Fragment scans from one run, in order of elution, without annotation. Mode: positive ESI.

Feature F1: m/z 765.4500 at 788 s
750.7729 | 239
747.4220 | 363
720.0050 | 238
713.8493 | 232
581.3862 | 1000
580.3818 | 511
496.1929 | 647
495.1893 | 271
448.4930 | 241
356.1285 | 226
347.7697 | 225
293.7947 | 208
275.9040 | 238
255.9656 | 225
170.8785 | 223

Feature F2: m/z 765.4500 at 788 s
707.3843 | 1000
706.4337 | 587
705.4277 | 91

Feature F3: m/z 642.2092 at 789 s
624.4222 | 97
389.8163 | 56
380.6997 | 52
371.0966 | 58
359.0266 | 55
355.0697 | 1000
341.0182 | 171
317.9120 | 42
307.8804 | 41
307.8633 | 40
285.0096 | 146
281.0517 | 308
266.9982 | 185
262.7083 | 46
255.2313 | 104
237.0791 | 393
233.0982 | 53
223.0630 | 100
221.0813 | 67
201.7608 | 58
169.1892 | 60
164.0269 | 52
130.1728 | 49

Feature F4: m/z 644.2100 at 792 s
557.8458 | 486
512.3812 | 424
498.7591 | 411
468.4536 | 374
431.8013 | 465
357.0677 | 1000
356.0636 | 491
355.0698 | 591
289.1631 | 353
239.0782 | 447
237.0803 | 648
230.8279 | 373
205.8684 | 433
144.0542 | 402
137.1477 | 339
133.0867 | 725

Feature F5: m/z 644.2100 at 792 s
627.4997 | 205
626.3990 | 44
625.7058 | 42
609.1882 | 180
608.3453 | 33
595.1678 | 1000
594.5311 | 105
585.9426 | 41
459.3484 | 39
447.1866 | 170
446.0919 | 56
445.1580 | 56
431.2124 | 37
373.1400 | 240
372.0775 | 133
371.2256 | 120
357.1057 | 139
356.1020 | 107
355.0454 | 89
225.1015 | 59
222.9894 | 80

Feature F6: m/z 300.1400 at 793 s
283.2854 | 1000
282.0680 | 526
268.3277 | 88
264.0798 | 102
263.0417 | 35
258.9850 | 64
256.8924 | 64
253.1520 | 114
241.9968 | 31
240.0573 | 109
239.2921 | 31
236.2819 | 34
225.2679 | 47
212.2029 | 44
200.2404 | 35
195.2361 | 32
107.9627 | 35
106.0883 | 68
100.1258 | 57
93.1066 | 42
80.0815 | 33

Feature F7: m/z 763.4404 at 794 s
763.4368 | 933
726.1868 | 58
713.2421 | 56
705.3897 | 113
656.0970 | 68
615.4883 | 58
579.3806 | 1000
541.9194 | 58
495.1909 | 743
439.1285 | 434
402.2399 | 81
332.7043 | 61
298.1214 | 53
276.1848 | 49
274.7002 | 64
272.2148 | 63
154.1453 | 52
147.1166 | 57
132.9118 | 60

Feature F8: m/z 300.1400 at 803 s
284.1249 | 130
283.1932 | 1000
282.2452 | 646
281.0025 | 89
272.0454 | 45
268.2108 | 117
258.9164 | 66
258.0404 | 62
256.3187 | 54
253.8591 | 36
245.1340 | 58
244.2970 | 45
241.1483 | 211
240.1050 | 263
238.9478 | 46
237.1078 | 58
232.8727 | 52
225.1375 | 76
200.1416 | 32
192.8939 | 34
187.1538 | 91
186.1705 | 32
180.0570 | 78
173.2182 | 74
170.0017 | 37
168.0074 | 134
135.1177 | 34
113.0284 | 44
109.0266 | 51
106.1033 | 62
68.9016 | 47

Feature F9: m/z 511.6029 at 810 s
504.3518 | 80
502.9527 | 616
501.9387 | 153
495.2924 | 79
494.4577 | 485
493.1501 | 859
482.2238 | 125
479.2203 | 148
477.3183 | 92
475.5486 | 275
474.9131 | 104
469.0011 | 96
467.3336 | 198
465.4510 | 71
456.2070 | 84
455.0458 | 254
453.2361 | 775
452.3706 | 119
451.3434 | 1000
448.0828 | 138
437.0493 | 94
426.9710 | 136
425.4052 | 82
399.2692 | 107
395.2109 | 200
385.2964 | 136
380.9466 | 104
371.1561 | 190
353.2635 | 190
341.3094 | 84
311.2175 | 481
301.1834 | 95
283.2228 | 127
271.2907 | 88
267.0941 | 130
192.8780 | 153

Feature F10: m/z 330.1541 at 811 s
330.1590 | 1000
313.1454 | 60
312.2506 | 66
311.1230 | 32
294.9969 | 19
294.1086 | 19
288.2112 | 22
274.2998 | 14
272.9274 | 13
272.0352 | 49
270.7906 | 67
270.1176 | 138
269.1286 | 46
268.2336 | 85
258.1532 | 26
256.2045 | 38
254.7343 | 11
253.2190 | 7
252.2524 | 14
243.2190 | 9
240.1262 | 5
239.0654 | 6
235.2781 | 6
220.2741 | 9
219.1742 | 7
213.0716 | 17
207.0840 | 66
186.0528 | 152
175.0828 | 6
169.0897 | 7
165.1565 | 6
164.1858 | 9
145.1587 | 67
120.1278 | 6
97.0443 | 5

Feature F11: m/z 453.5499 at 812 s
436.3241 | 32
393.2168 | 49
154.0294 | 67
153.0046 | 1000
110.9984 | 134

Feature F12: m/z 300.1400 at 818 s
300.1360 | 1000
283.2555 | 347
282.2301 | 136
276.9335 | 26
271.1499 | 56
268.3211 | 50
263.9729 | 48
254.1083 | 40
245.1496 | 52
243.0660 | 30
242.1205 | 35
241.0317 | 53
239.9108 | 167
238.2175 | 19
226.1371 | 34
207.9140 | 23
200.1665 | 18
199.1203 | 13
180.9811 | 14
171.0385 | 37

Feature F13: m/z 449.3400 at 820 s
431.3138 | 39
344.6602 | 33
311.7018 | 32
266.3248 | 31
224.0236 | 46
149.1290 | 99
148.1271 | 496
147.1237 | 1000
146.9480 | 38
118.0550 | 40
101.1294 | 31

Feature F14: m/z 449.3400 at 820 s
433.1864 | 36
432.3044 | 148
431.3705 | 358
417.5105 | 1000
415.8830 | 298
414.1353 | 44
413.3311 | 88
412.4881 | 34
408.1401 | 66
405.1283 | 39
404.2744 | 46
393.1434 | 32
392.1121 | 79
390.9895 | 162
390.2361 | 70
382.7742 | 34
364.7891 | 73
363.9912 | 39
342.1161 | 32
339.1506 | 35
337.4164 | 33
330.6999 | 36
328.8347 | 31
319.1519 | 36
311.1142 | 37
309.2126 | 122
291.1526 | 102
290.1676 | 145
289.1940 | 32
196.2378 | 37
195.1048 | 59
148.0576 | 211
147.0742 | 522
142.1498 | 119
141.0893 | 116
99.1133 | 40

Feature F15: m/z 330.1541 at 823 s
313.1581 | 478
312.2983 | 573
302.1532 | 77
301.1762 | 45
295.0215 | 119
294.0629 | 206
292.1656 | 55
288.0565 | 80
287.0250 | 65
285.2061 | 86
272.9890 | 107
272.1587 | 367
270.9957 | 127
270.1951 | 922
269.3177 | 510
268.2541 | 432
258.1246 | 283
256.2859 | 102
254.2540 | 59
241.1298 | 50
237.1675 | 104
232.0916 | 57
219.1743 | 70
211.0713 | 59
207.1288 | 364
197.1859 | 68
189.1005 | 49
187.1414 | 63
186.1785 | 1000
172.0860 | 43
171.0613 | 46
153.0013 | 45
150.1175 | 53
145.1205 | 220
130.0712 | 79
73.0907 | 169

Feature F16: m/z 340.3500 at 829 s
323.3106 | 1000
322.3524 | 666
305.3051 | 540
304.3160 | 374
303.3704 | 41
283.3350 | 30
269.2885 | 49
256.2740 | 34
255.2551 | 38
241.2285 | 43
227.2656 | 37
199.1947 | 38
97.1185 | 36

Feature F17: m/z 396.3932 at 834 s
396.3885 | 178
379.3273 | 181
378.3215 | 754
376.2859 | 82
361.3129 | 258
360.3104 | 967
312.1609 | 175
298.1463 | 303
284.1312 | 179
270.1167 | 197
256.0991 | 178
242.0834 | 315
228.0679 | 119
225.0925 | 101
214.0528 | 249
211.0785 | 145
200.8940 | 61
200.0375 | 629
197.0626 | 160
191.1421 | 70
190.0173 | 98
188.0380 | 122
186.0219 | 1000
183.0474 | 103
176.0017 | 122
175.9189 | 66
174.0218 | 322
172.0064 | 885
160.0066 | 406
157.9907 | 366

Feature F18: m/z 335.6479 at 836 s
319.2856 | 1000
318.3228 | 226
317.3124 | 176
303.1926 | 69
301.3746 | 395
294.2497 | 30
275.2639 | 41
261.2818 | 81
250.3009 | 36
240.2095 | 117
235.2170 | 89
170.2169 | 47
165.1670 | 71
149.1430 | 33

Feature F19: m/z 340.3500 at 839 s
323.3046 | 1000
322.2983 | 207
305.2615 | 480
304.2661 | 139
303.3229 | 35

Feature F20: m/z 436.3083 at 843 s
436.3093 | 796
394.2991 | 137
376.2883 | 1000
98.9751 | 43

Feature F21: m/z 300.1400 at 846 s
283.2242 | 1000
282.3178 | 938
275.0845 | 122
265.1873 | 322
264.1506 | 56
259.1265 | 53
258.2281 | 39
255.7283 | 157
245.0934 | 100
242.8544 | 70
242.1869 | 585
240.8766 | 416
239.9317 | 149
212.1925 | 69
199.0746 | 54
197.1876 | 174
186.2317 | 116
182.1136 | 87
180.9319 | 48
148.9330 | 127
116.1259 | 103
107.1429 | 75
106.0719 | 209
73.0404 | 131

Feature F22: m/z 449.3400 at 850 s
398.2173 | 335
172.8980 | 251
162.1596 | 260
159.9942 | 267
149.0242 | 451
121.0869 | 1000
109.1004 | 277
103.0453 | 261
100.8962 | 313

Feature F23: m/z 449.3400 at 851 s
433.0150 | 232
432.2629 | 272
431.1646 | 1000
420.0019 | 89
417.3424 | 107
414.0710 | 176
413.0782 | 388
408.1631 | 170
404.4940 | 132
396.3518 | 200
394.9592 | 82
393.2527 | 180
390.9980 | 273
390.0777 | 79
389.1683 | 385
387.0174 | 74
365.0634 | 240
364.0836 | 218
330.8718 | 69
321.2673 | 75
309.2033 | 269
308.2169 | 79
307.2123 | 196
291.1364 | 503
290.2096 | 371
289.1777 | 129
239.2169 | 113
237.0558 | 83
165.1670 | 79
151.0061 | 86
149.0660 | 94
143.1148 | 97
142.0964 | 396
141.1772 | 552
100.1222 | 84
99.1124 | 213

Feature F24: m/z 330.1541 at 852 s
313.2155 | 240
312.2824 | 422
306.8287 | 37
300.3704 | 34
297.9451 | 89
295.0986 | 107
294.0399 | 192
292.2716 | 43
288.9850 | 66
288.2216 | 79
283.8043 | 63
277.1424 | 120
273.1642 | 72
271.8320 | 55
271.1191 | 168
268.2634 | 414
267.1176 | 37
262.2434 | 44
258.1284 | 186
257.3189 | 38
256.2215 | 151
255.3186 | 95
251.9855 | 48
229.2641 | 50
227.2431 | 61
215.2707 | 33
213.2457 | 68
207.1272 | 186
198.1102 | 31
188.2331 | 36
187.0537 | 44
186.0538 | 1000
184.1381 | 33
183.1627 | 52
165.0948 | 52

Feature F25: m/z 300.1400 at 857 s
283.2503 | 1000
282.1541 | 973
272.8880 | 32
272.2600 | 32
265.8883 | 102
265.0738 | 66
259.0242 | 77
258.0230 | 35
257.1107 | 54
256.1700 | 134
254.2671 | 58
245.2429 | 95
244.0200 | 116
242.9862 | 59
241.8953 | 173
240.7518 | 129
226.2608 | 35
218.0436 | 99
215.8970 | 59
215.1270 | 96
212.1049 | 32
193.1046 | 113
182.1221 | 94
151.9728 | 91

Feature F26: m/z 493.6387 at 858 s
476.3953 | 89
475.5816 | 225
474.7535 | 71
435.2338 | 35
434.2710 | 55
433.3125 | 44
285.2859 | 37
175.1584 | 68
174.1472 | 1000
156.1586 | 108

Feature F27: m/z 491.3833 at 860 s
483.5032 | 304
482.7461 | 611
475.1985 | 98
474.3889 | 864
473.4605 | 1000
472.6778 | 269
464.0200 | 169
456.4294 | 307
455.3401 | 754
454.2817 | 116
447.2547 | 123
445.1290 | 86
436.2717 | 171
435.2758 | 424
434.2039 | 174
433.2294 | 554
432.3312 | 417
431.2109 | 271
430.2956 | 114
428.0222 | 95
427.1553 | 97
406.7782 | 88
405.6950 | 147
403.2293 | 98
394.3449 | 111
390.0426 | 88
377.1472 | 109
375.2795 | 190
373.2397 | 137
371.2478 | 295
359.7106 | 138
357.3076 | 163
331.2215 | 87
283.1230 | 214
270.3011 | 544
174.1823 | 445

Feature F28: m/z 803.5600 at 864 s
786.5101 | 585
785.7244 | 248
730.4261 | 129
729.6379 | 53
561.2860 | 31
221.1153 | 197
220.1403 | 750
219.1419 | 1000
204.1305 | 40
203.0735 | 59

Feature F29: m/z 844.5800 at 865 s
827.6534 | 114
826.6536 | 749
809.8361 | 85
808.5048 | 247
804.1281 | 87
800.2407 | 296
795.5226 | 143
787.3065 | 215
786.4215 | 448
784.2908 | 1000
759.6788 | 234
759.0272 | 273
752.1592 | 261
740.1169 | 115
727.3135 | 62
724.6351 | 192
714.8375 | 236
700.5412 | 63
675.3685 | 245
658.5283 | 132
646.7272 | 78
644.2492 | 184
629.4600 | 167
627.5737 | 88
626.0421 | 666
610.3942 | 223
590.3318 | 391
582.0977 | 611
566.1258 | 125
561.4475 | 237
505.2584 | 122
459.3632 | 149
441.3126 | 133
425.3068 | 155
406.2689 | 181
345.9086 | 134

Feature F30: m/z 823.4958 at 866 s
823.4863 | 1000
767.4419 | 67
669.4572 | 26
639.4369 | 730
605.3146 | 39
527.2250 | 31
518.2931 | 35
465.2964 | 700
401.2083 | 172
353.7185 | 23
339.2889 | 377
309.2785 | 105
300.1235 | 24
245.0938 | 112
227.0679 | 193
219.1746 | 28
127.0152 | 124

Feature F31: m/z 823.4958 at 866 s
765.4163 | 1000
639.4540 | 189
465.2637 | 169

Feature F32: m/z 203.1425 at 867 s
193.9325 | 33
188.1864 | 227
187.2111 | 147
186.1140 | 69
185.1619 | 344
175.1621 | 539
174.1991 | 42
161.0572 | 1000
157.1424 | 158
143.0591 | 370
142.1529 | 37
128.9784 | 52
123.0979 | 100
111.0615 | 128
54.9498 | 64

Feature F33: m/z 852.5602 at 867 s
835.6266 | 31
834.4446 | 239
796.5065 | 69
795.3024 | 33
794.4745 | 38
765.4581 | 1000
639.4058 | 166
634.3393 | 60
552.4224 | 41
551.5099 | 31
465.2725 | 122

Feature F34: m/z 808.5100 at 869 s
808.5136 | 1000
590.3469 | 94
589.3439 | 98
588.3403 | 29
372.1792 | 49
371.1765 | 144
370.1734 | 141
243.1624 | 5
242.1595 | 30
241.1563 | 39
221.1806 | 6
220.1776 | 27
219.1742 | 40
153.0104 | 8
152.0066 | 76

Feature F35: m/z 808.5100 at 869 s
590.2894 | 780
589.3314 | 1000
588.3502 | 346
372.1110 | 144
371.1416 | 439
370.1531 | 422
242.0870 | 53
241.1214 | 83

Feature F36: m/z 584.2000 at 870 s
313.0950 | 59
311.0970 | 42
239.0757 | 567
238.0798 | 341
237.0791 | 1000

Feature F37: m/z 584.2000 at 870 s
535.0517 | 1000
373.1161 | 35
239.0392 | 129
238.0403 | 61
237.0463 | 172

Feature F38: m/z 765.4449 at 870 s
639.4372 | 921
527.2170 | 35
465.2967 | 1000
464.4657 | 43
401.2084 | 510
339.2889 | 948
309.2784 | 264
301.1557 | 47
245.0935 | 418
241.0622 | 53
227.0677 | 615
197.0573 | 62
189.0311 | 138
127.0153 | 445

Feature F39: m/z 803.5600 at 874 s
786.5190 | 635
785.7677 | 269
784.7353 | 35
730.3410 | 202
729.0151 | 33
562.2509 | 42
561.2719 | 39
221.0968 | 209
220.1039 | 792
219.0988 | 1000
204.1324 | 48
203.1616 | 58

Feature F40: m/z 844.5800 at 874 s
827.6052 | 671
826.9196 | 112
826.2606 | 976
824.7363 | 232
814.4435 | 123
812.5181 | 275
808.2570 | 465
801.8094 | 85
800.4403 | 434
791.4954 | 145
787.4050 | 310
786.5494 | 1000
784.9357 | 191
784.0369 | 74
782.9390 | 239
779.5858 | 141
764.5247 | 92
762.3834 | 251
759.8108 | 550
759.1680 | 196
727.2491 | 67
726.4213 | 408
689.1838 | 113
682.5217 | 94
674.9090 | 94
644.3861 | 489
639.3076 | 154
626.0837 | 471
619.4988 | 116
591.3469 | 120
588.2412 | 101
582.0711 | 227
502.2732 | 137
444.1403 | 311
408.2058 | 287
221.9160 | 125

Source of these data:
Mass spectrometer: LTQ Velos ETD
Run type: pooled QC
Method: LC-MS/MS lipidomics, positive mode
Study: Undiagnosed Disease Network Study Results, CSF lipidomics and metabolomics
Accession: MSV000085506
